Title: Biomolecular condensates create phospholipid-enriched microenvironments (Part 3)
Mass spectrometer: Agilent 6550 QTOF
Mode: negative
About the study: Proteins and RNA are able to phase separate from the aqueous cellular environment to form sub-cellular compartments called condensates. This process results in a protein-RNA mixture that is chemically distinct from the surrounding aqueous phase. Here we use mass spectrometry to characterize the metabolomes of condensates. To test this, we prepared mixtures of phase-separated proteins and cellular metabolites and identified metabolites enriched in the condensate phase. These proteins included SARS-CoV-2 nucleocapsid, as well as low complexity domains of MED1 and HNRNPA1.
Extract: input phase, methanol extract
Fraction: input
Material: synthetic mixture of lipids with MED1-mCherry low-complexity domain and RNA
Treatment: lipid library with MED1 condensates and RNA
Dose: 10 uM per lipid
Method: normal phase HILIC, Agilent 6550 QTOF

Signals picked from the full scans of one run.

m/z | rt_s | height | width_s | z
112.986 | 80 | 1.7e6 | 7 | 1
801.984 | 80 | 3.5e5 | 7 | 1
171.012 | 80 | 3.0e5 | 7 | 1
68.995 | 80 | 2.7e5 | 7 | -
268.991 | 80 | 1.6e5 | 5 | -
80.965 | 80 | 1.3e5 | 6 | -
490.982 | 80 | 1.1e5 | 5 | -
522.321 | 80 | 4.7e4 | 8 | 1
858.012 | 80 | 4.3e4 | 8 | 1
1055.371 | 80 | 4.0e4 | 5 | 1
315.137 | 80 | 4.0e4 | 6 | -
473.302 | 81 | 2.7e5 | 9 | 1
218.986 | 81 | 1.2e5 | 6 | -
427.987 | 81 | 7.7e4 | 5 | -
103.999 | 81 | 6.8e4 | 7 | -
144.992 | 81 | 4.9e4 | 7 | -
60.009 | 81 | 4.2e4 | 10 | -
426.083 | 82 | 1.3e6 | 7 | 1
777.372 | 82 | 1.6e5 | 6 | 1
463.102 | 82 | 1.1e5 | 16 | 1
183.005 | 82 | 7.0e4 | 6 | -
154.064 | 82 | 5.0e4 | 6 | -
153.869 | 83 | 1.1e5 | 21 | -
155.866 | 83 | 7.4e4 | 21 | -
252.987 | 83 | 6.2e4 | 4 | -
640.478 | 83 | 4.8e4 | 4 | -
254.983 | 83 | 3.9e4 | 5 | -
311.200 | 84 | 3.3e5 | 6 | 1
919.329 | 84 | 2.3e5 | 9 | 1
860.534 | 84 | 8.1e4 | 7 | 1
453.235 | 85 | 1.5e5 | 6 | 1
519.251 | 85 | 7.6e4 | 6 | 1
774.966 | 85 | 4.4e4 | 7 | -
283.265 | 86 | 8.0e5 | 4 | 1
281.249 | 86 | 5.0e5 | 4 | 1
390.240 | 86 | 1.6e5 | 8 | 1
319.239 | 86 | 1.5e5 | 4 | -
317.225 | 86 | 1.3e5 | 5 | 1
426.216 | 86 | 1.1e5 | 8 | 1
393.277 | 86 | 5.7e4 | 8 | -
355.965 | 86 | 5.3e4 | 5 | -
561.488 | 86 | 5.0e4 | 4 | -
410.222 | 87 | 3.0e6 | 8 | 1
437.241 | 87 | 2.1e6 | 8 | 1
61.988 | 87 | 1.9e6 | 13 | -
255.234 | 87 | 1.6e6 | 4 | 1
34.968 | 87 | 3.1e5 | 49 | -
36.965 | 87 | 1.5e5 | 51 | -
279.233 | 87 | 1.1e5 | 4 | -
368.117 | 87 | 9.5e4 | 7 | 1
395.136 | 87 | 7.7e4 | 7 | -
631.290 | 87 | 6.7e4 | 18 | -
249.032 | 87 | 6.3e4 | 5 | -
686.420 | 87 | 5.7e4 | 7 | 1
242.176 | 87 | 4.7e4 | 8 | -
700.435 | 87 | 4.2e4 | 7 | 1
486.229 | 87 | 3.9e4 | 13 | -
374.245 | 87 | 3.9e4 | 8 | -
369.983 | 87 | 3.9e4 | 5 | -
227.202 | 88 | 3.4e5 | 4 | -
372.304 | 88 | 2.7e5 | 8 | 1
332.140 | 88 | 1.4e5 | 7 | 1
333.220 | 89 | 1.6e5 | 5 | 1
297.244 | 89 | 1.1e5 | 4 | -
519.015 | 89 | 4.3e4 | 4 | -
293.177 | 90 | 1.9e5 | 4 | 1
404.293 | 90 | 1.7e5 | 15 | 1
386.283 | 90 | 8.3e4 | 7 | 1
129.024 | 90 | 7.6e4 | 8 | -
421.155 | 90 | 7.2e4 | 6 | 1
329.154 | 90 | 5.8e4 | 4 | -
345.149 | 90 | 5.2e4 | 5 | -
356.172 | 90 | 4.9e4 | 4 | -
472.014 | 90 | 4.8e4 | 3 | -
431.312 | 90 | 4.2e4 | 14 | -
309.171 | 91 | 3.6e5 | 4 | 1
388.298 | 91 | 2.3e5 | 7 | 1
269.140 | 91 | 1.2e5 | 5 | 1
353.200 | 91 | 1.1e5 | 7 | 1
540.295 | 91 | 7.6e4 | 7 | 1
309.103 | 91 | 6.2e4 | 20 | -
137.025 | 91 | 4.6e4 | 8 | -
554.274 | 91 | 4.5e4 | 7 | 1
324.060 | 92 | 4.2e4 | 5 | -
388.190 | 93 | 2.7e5 | 4 | 1
352.213 | 93 | 2.5e5 | 4 | -
415.209 | 93 | 1.1e5 | 4 | -
402.278 | 93 | 7.9e4 | 8 | 1
398.290 | 93 | 4.0e4 | 4 | -
420.287 | 94 | 9.6e4 | 12 | 1
556.287 | 94 | 5.4e4 | 7 | 1
153.005 | 95 | 5.1e5 | 7 | 1
188.982 | 95 | 4.5e5 | 6 | 1
605.155 | 95 | 2.2e5 | 16 | 1
183.066 | 96 | 8.7e4 | 7 | -
207.139 | 96 | 4.5e4 | 13 | -
370.934 | 96 | 4.3e4 | 6 | -
313.065 | 97 | 2.6e5 | 18 | 1
627.136 | 97 | 4.4e4 | 16 | 1
442.020 | 97 | 3.9e4 | 6 | -
186.966 | 98 | 3.3e5 | 5 | -
188.964 | 98 | 1.6e5 | 4 | -
241.108 | 98 | 1.4e5 | 6 | -
270.208 | 98 | 6.9e4 | 5 | -
335.044 | 98 | 4.1e4 | 12 | -
469.364 | 99 | 2.5e5 | 4 | -
532.360 | 99 | 1.1e5 | 4 | -
218.991 | 99 | 7.7e4 | 4 | -
288.013 | 99 | 7.1e4 | 4 | -
365.984 | 99 | 6.5e4 | 7 | -
505.341 | 99 | 5.9e4 | 4 | -
471.033 | 99 | 4.8e4 | 5 | -
423.040 | 100 | 1.5e6 | 4 | 1
548.017 | 100 | 9.0e5 | 4 | 1
338.963 | 100 | 4.3e5 | 5 | 1
214.988 | 100 | 1.8e5 | 4 | -
575.036 | 100 | 1.1e5 | 3 | -
495.042 | 100 | 1.0e5 | 4 | -
472.027 | 100 | 1.0e5 | 4 | 1
211.028 | 100 | 4.8e4 | 25 | -
396.021 | 101 | 8.0e6 | 5 | 1
400.015 | 101 | 5.1e5 | 5 | 1
360.044 | 101 | 4.8e5 | 5 | -
757.070 | 101 | 4.2e5 | 4 | 1
343.135 | 101 | 1.5e5 | 4 | -
272.187 | 101 | 1.5e5 | 3 | -
607.053 | 101 | 7.3e4 | 6 | -
603.059 | 102 | 4.9e5 | 7 | 1
170.082 | 102 | 1.6e5 | 5 | -
964.109 | 102 | 1.3e5 | 3 | -
966.107 | 102 | 1.1e5 | 3 | -
755.055 | 103 | 1.4e5 | 4 | -
273.072 | 103 | 9.0e4 | 27 | -
291.085 | 104 | 2.3e7 | 50 | 1
247.094 | 104 | 1.1e5 | 17 | -
289.269 | 104 | 5.3e4 | 7 | -
290.099 | 104 | 5.0e4 | 39 | -
321.221 | 107 | 1.3e6 | 4 | 1
198.955 | 108 | 4.6e4 | 9 | -
312.909 | 109 | 1.6e5 | 10 | 1
330.919 | 109 | 1.5e5 | 10 | 1
258.921 | 109 | 1.1e5 | 10 | -
336.899 | 109 | 5.2e4 | 8 | -
276.932 | 109 | 4.2e4 | 8 | -
311.912 | 109 | 4.0e4 | 8 | -
286.912 | 110 | 5.5e4 | 8 | -
329.923 | 110 | 4.1e4 | 8 | -
232.925 | 110 | 3.8e4 | 5 | -
351.049 | 112 | 9.0e4 | 15 | -
276.006 | 112 | 4.5e4 | 14 | -
170.999 | 113 | 7.0e4 | 19 | -
369.059 | 113 | 6.0e4 | 16 | -
165.020 | 114 | 2.1e5 | 15 | 1
59.014 | 114 | 1.8e5 | 25 | -
214.099 | 114 | 4.9e4 | 4 | -
121.030 | 114 | 4.7e4 | 14 | -
213.011 | 114 | 3.9e4 | 22 | -
417.073 | 115 | 2.1e5 | 22 | 1
130.958 | 115 | 1.6e5 | 12 | -
200.989 | 115 | 1.4e5 | 13 | -
267.016 | 115 | 1.2e5 | 24 | 1
153.869 | 115 | 7.2e4 | 16 | -
132.955 | 115 | 6.5e4 | 13 | -
153.018 | 115 | 5.6e4 | 19 | -
605.154 | 115 | 3.8e4 | 8 | -
155.866 | 117 | 4.7e4 | 15 | -
326.031 | 118 | 1.6e5 | 21 | 1
233.155 | 118 | 8.6e4 | 48 | -
253.001 | 118 | 6.3e4 | 48 | -
252.016 | 118 | 6.1e4 | 47 | -
197.014 | 119 | 7.7e4 | 14 | -
234.005 | 119 | 6.4e4 | 49 | -
345.148 | 119 | 4.6e4 | 29 | -
154.966 | 122 | 2.8e5 | 16 | -
96.960 | 122 | 5.3e4 | 22 | -
261.015 | 122 | 5.3e4 | 23 | -
309.171 | 123 | 7.2e4 | 44 | -
182.998 | 123 | 7.2e4 | 20 | -
343.996 | 124 | 1.1e6 | 51 | -
208.935 | 125 | 1.3e6 | 17 | -
210.932 | 125 | 4.8e5 | 22 | -
211.932 | 125 | 4.6e4 | 23 | -
431.220 | 125 | 4.2e4 | 63 | -
278.153 | 126 | 5.1e5 | 33 | 1
209.935 | 126 | 1.2e5 | 23 | -
172.958 | 126 | 7.2e4 | 19 | -
194.906 | 126 | 4.2e4 | 21 | -
242.177 | 127 | 1.4e6 | 31 | 1
168.982 | 127 | 7.9e4 | 23 | -
264.137 | 127 | 6.7e4 | 29 | -
279.039 | 128 | 3.8e5 | 15 | 1
336.899 | 128 | 7.2e4 | 21 | 1
286.912 | 128 | 6.9e4 | 18 | -
232.925 | 128 | 4.1e4 | 19 | -
311.912 | 128 | 3.8e4 | 21 | -
312.909 | 129 | 1.6e5 | 22 | 1
330.919 | 129 | 1.2e5 | 21 | 1
243.064 | 129 | 9.3e4 | 16 | -
258.921 | 129 | 7.7e4 | 21 | -
228.161 | 130 | 2.0e5 | 28 | -
258.171 | 130 | 4.1e4 | 41 | -
198.955 | 131 | 4.0e4 | 23 | -
388.190 | 137 | 1.3e5 | 39 | -
352.213 | 137 | 1.2e5 | 36 | 1
390.187 | 139 | 4.5e4 | 39 | -
809.561 | 141 | 4.5e4 | 32 | 1
151.027 | 142 | 1.8e5 | 17 | -
376.225 | 144 | 4.9e4 | 6 | -
212.033 | 146 | 4.5e4 | 15 | -
272.993 | 147 | 6.4e4 | 7 | -
691.397 | 147 | 5.2e4 | 55 | -
344.163 | 147 | 4.4e4 | 22 | -
248.129 | 149 | 4.2e4 | 6 | -
384.021 | 151 | 1.8e6 | 5 | 1
388.015 | 151 | 1.3e5 | 6 | 1
153.006 | 151 | 5.8e4 | 7 | -
460.027 | 151 | 4.0e4 | 5 | -
110.976 | 152 | 2.2e5 | 26 | -
80.965 | 153 | 4.7e5 | 25 | -
382.005 | 153 | 3.3e5 | 7 | 1
276.138 | 154 | 3.3e5 | 5 | 1
260.143 | 154 | 1.3e5 | 4 | -
262.140 | 154 | 5.1e4 | 4 | -
311.154 | 155 | 5.3e5 | 4 | 1
347.132 | 155 | 3.9e4 | 4 | -
743.055 | 156 | 5.1e4 | 8 | 1
89.025 | 158 | 1.2e5 | 19 | -
591.060 | 159 | 1.4e6 | 6 | 1
595.053 | 159 | 1.7e5 | 7 | 1
293.186 | 159 | 1.4e5 | 8 | 1
329.163 | 159 | 1.1e5 | 6 | 1
398.018 | 159 | 6.3e4 | 9 | 1
251.177 | 159 | 5.8e4 | 5 | -
365.221 | 161 | 1.6e5 | 6 | 1
327.148 | 161 | 5.0e4 | 6 | -
94.925 | 162 | 1.8e5 | 50 | -
214.039 | 162 | 1.8e5 | 13 | -
798.097 | 162 | 1.4e5 | 7 | 1
91.040 | 163 | 1.5e5 | 10 | -
571.166 | 163 | 1.5e5 | 10 | 1
152.003 | 163 | 1.3e5 | 11 | -
447.134 | 163 | 1.0e5 | 10 | 1
163.025 | 163 | 4.5e4 | 10 | -
218.009 | 163 | 3.8e4 | 6 | -
92.928 | 164 | 2.5e5 | 50 | -
184.008 | 164 | 1.3e5 | 10 | -
321.220 | 168 | 1.1e5 | 11 | -
124.992 | 168 | 4.9e4 | 10 | -
129.000 | 168 | 4.7e4 | 4 | -
343.996 | 169 | 1.1e6 | 8 | 1
571.289 | 169 | 5.4e5 | 9 | 1
555.220 | 169 | 2.6e5 | 6 | 1
519.149 | 169 | 2.2e5 | 13 | 1
257.080 | 169 | 2.0e5 | 16 | -
315.041 | 169 | 1.9e5 | 143 | -
342.004 | 169 | 7.8e4 | 9 | -
259.077 | 169 | 7.4e4 | 16 | -
721.502 | 169 | 7.1e4 | 10 | 1
335.047 | 169 | 6.7e4 | 10 | -
541.204 | 169 | 5.0e4 | 5 | -
340.003 | 169 | 4.5e4 | 135 | -
94.981 | 169 | 4.4e4 | 9 | -
182.981 | 169 | 4.3e4 | 8 | -
120.067 | 169 | 3.9e4 | 9 | -
497.168 | 170 | 1.3e6 | 13 | 1
192.052 | 170 | 5.9e5 | 10 | 1
184.996 | 170 | 5.3e5 | 10 | 1
483.151 | 170 | 2.5e5 | 13 | 1
511.182 | 170 | 9.3e4 | 14 | -
469.136 | 170 | 6.6e4 | 11 | -
228.028 | 170 | 5.4e4 | 8 | -
293.176 | 170 | 5.1e4 | 51 | -
290.098 | 170 | 4.9e4 | 6 | -
505.133 | 170 | 4.7e4 | 11 | -
166.986 | 170 | 4.2e4 | 10 | -
514.284 | 170 | 4.1e4 | 5 | -
495.151 | 170 | 3.9e4 | 9 | -
248.081 | 171 | 2.7e5 | 83 | 2
286.970 | 171 | 2.0e5 | 4 | -
220.988 | 171 | 1.4e5 | 5 | -
188.982 | 171 | 1.3e5 | 8 | -
238.980 | 171 | 8.4e4 | 5 | -
427.031 | 171 | 7.6e4 | 5 | -
270.985 | 171 | 6.6e4 | 4 | -
213.011 | 171 | 5.3e4 | 11 | -
302.994 | 171 | 4.2e4 | 5 | -
665.354 | 171 | 4.2e4 | 36 | -
288.974 | 171 | 3.8e4 | 3 | -
789.258 | 172 | 3.6e5 | 11 | 1
138.985 | 172 | 2.1e5 | 5 | -
579.058 | 172 | 9.3e4 | 5 | -
253.000 | 172 | 7.5e4 | 57 | -
775.241 | 172 | 7.4e4 | 9 | -
241.073 | 172 | 5.9e4 | 77 | -
291.150 | 173 | 1.3e6 | 7 | -
403.067 | 173 | 4.1e5 | 11 | 1
153.869 | 173 | 1.7e5 | 13 | -
155.866 | 173 | 1.2e5 | 15 | -
811.239 | 173 | 6.3e4 | 12 | -
313.065 | 175 | 1.6e5 | 13 | -
136.892 | 176 | 3.8e5 | 23 | -
134.895 | 177 | 1.2e6 | 22 | -
326.030 | 177 | 1.1e5 | 69 | -
389.049 | 177 | 6.4e4 | 61 | -
132.901 | 177 | 5.5e4 | 24 | -
135.895 | 178 | 1.3e5 | 23 | -
130.955 | 178 | 8.0e4 | 29 | -
137.892 | 178 | 4.4e4 | 23 | -
402.082 | 179 | 2.5e5 | 16 | -
417.072 | 179 | 1.7e5 | 102 | 1
234.005 | 179 | 4.7e4 | 76 | -
606.158 | 180 | 7.8e4 | 307 | -
233.155 | 182 | 1.1e5 | 419 | 1
248.974 | 190 | 1.1e6 | 179 | -
194.906 | 196 | 1.8e5 | 140 | -
162.983 | 197 | 5.1e4 | 395 | -
391.009 | 200 | 1.1e6 | 147 | 1
112.986 | 200 | 3.7e5 | 416 | -
389.014 | 200 | 6.6e4 | 152 | -
68.995 | 201 | 7.8e4 | 417 | -
144.995 | 206 | 7.0e4 | 58 | -
195.051 | 206 | 5.3e4 | 12 | -
215.033 | 207 | 8.1e4 | 18 | -
100.004 | 207 | 3.9e4 | 187 | -
289.270 | 209 | 4.3e4 | 10 | -
94.991 | 220 | 3.2e5 | 16 | -
289.270 | 221 | 4.7e4 | 8 | -
61.988 | 225 | 3.9e4 | 160 | -
291.086 | 228 | 2.2e7 | 324 | -
125.001 | 230 | 1.3e6 | 13 | 1
224.926 | 230 | 4.7e4 | 13 | -
167.002 | 239 | 4.1e4 | 25 | -
112.938 | 249 | 2.1e5 | 28 | -
405.026 | 252 | 4.4e4 | 28 | -
72.993 | 265 | 3.9e4 | 229 | -
182.997 | 267 | 4.5e4 | 40 | -
445.074 | 269 | 5.6e4 | 37 | -
117.929 | 269 | 4.0e4 | 115 | -
152.987 | 270 | 8.7e5 | 33 | -
116.929 | 280 | 2.9e5 | 120 | -
158.939 | 283 | 5.3e4 | 171 | -
273.072 | 289 | 7.1e4 | 321 | -
289.283 | 290 | 5.0e4 | 7 | -
123.044 | 294 | 1.4e5 | 168 | -
145.540 | 294 | 9.6e4 | 166 | -
145.039 | 298 | 8.3e5 | 163 | -
289.280 | 304 | 4.7e4 | 9 | -
289.280 | 324 | 4.5e4 | 10 | -
182.997 | 333 | 6.0e4 | 28 | -
152.987 | 334 | 1.0e6 | 20 | 1
445.076 | 334 | 8.6e4 | 21 | -
289.281 | 347 | 4.6e4 | 13 | -
405.027 | 350 | 4.8e4 | 70 | -
112.937 | 351 | 1.5e5 | 84 | -
289.278 | 366 | 4.6e4 | 21 | -
138.971 | 367 | 4.8e4 | 11 | -
138.984 | 368 | 5.5e4 | 103 | -
286.060 | 388 | 4.9e4 | 32 | -
293.089 | 417 | 5.8e5 | 320 | -
292.087 | 421 | 3.3e6 | 320 | -
294.091 | 421 | 5.8e4 | 321 | -
289.279 | 421 | 5.1e4 | 31 | -
605.156 | 422 | 3.3e5 | 308 | -
247.094 | 422 | 9.5e4 | 320 | -
389.050 | 423 | 4.3e4 | 80 | -
335.048 | 431 | 4.3e5 | 20 | 1
315.041 | 432 | 1.7e5 | 66 | -
161.021 | 433 | 2.2e5 | 20 | -
171.067 | 451 | 2.7e5 | 14 | 1
127.077 | 451 | 4.1e4 | 12 | -
919.227 | 453 | 6.6e4 | 83 | 1
369.060 | 468 | 1.4e5 | 129 | 1
333.050 | 468 | 7.5e4 | 9 | -
351.050 | 472 | 1.9e5 | 130 | -
187.098 | 472 | 5.6e4 | 9 | -
333.041 | 475 | 5.6e4 | 15 | -
117.020 | 479 | 6.1e4 | 10 | -
194.906 | 482 | 1.8e5 | 53 | -
313.065 | 484 | 2.1e5 | 142 | -
171.067 | 485 | 5.3e5 | 17 | 1
127.077 | 485 | 7.4e4 | 16 | -
174.041 | 486 | 4.6e5 | 12 | 1
160.026 | 487 | 3.9e5 | 15 | -
627.136 | 490 | 4.0e4 | 63 | -
236.988 | 491 | 1.3e5 | 18 | 1
941.209 | 492 | 3.8e4 | 53 | 1
308.994 | 495 | 4.9e4 | 12 | -
133.015 | 496 | 6.6e6 | 14 | 1
115.004 | 496 | 2.5e5 | 15 | 1
284.268 | 497 | 6.7e4 | 150 | -
264.967 | 499 | 6.5e4 | 11 | -
1033.988 | 501 | 4.8e5 | 96 | 1
269.248 | 502 | 5.1e4 | 152 | -
220.940 | 502 | 4.4e4 | 10 | -
283.264 | 503 | 3.5e5 | 149 | -
255.233 | 503 | 2.8e5 | 151 | 1
227.202 | 503 | 9.3e4 | 146 | -
379.252 | 503 | 6.4e4 | 103 | 1
351.220 | 503 | 5.3e4 | 102 | -
144.995 | 503 | 4.8e4 | 196 | -
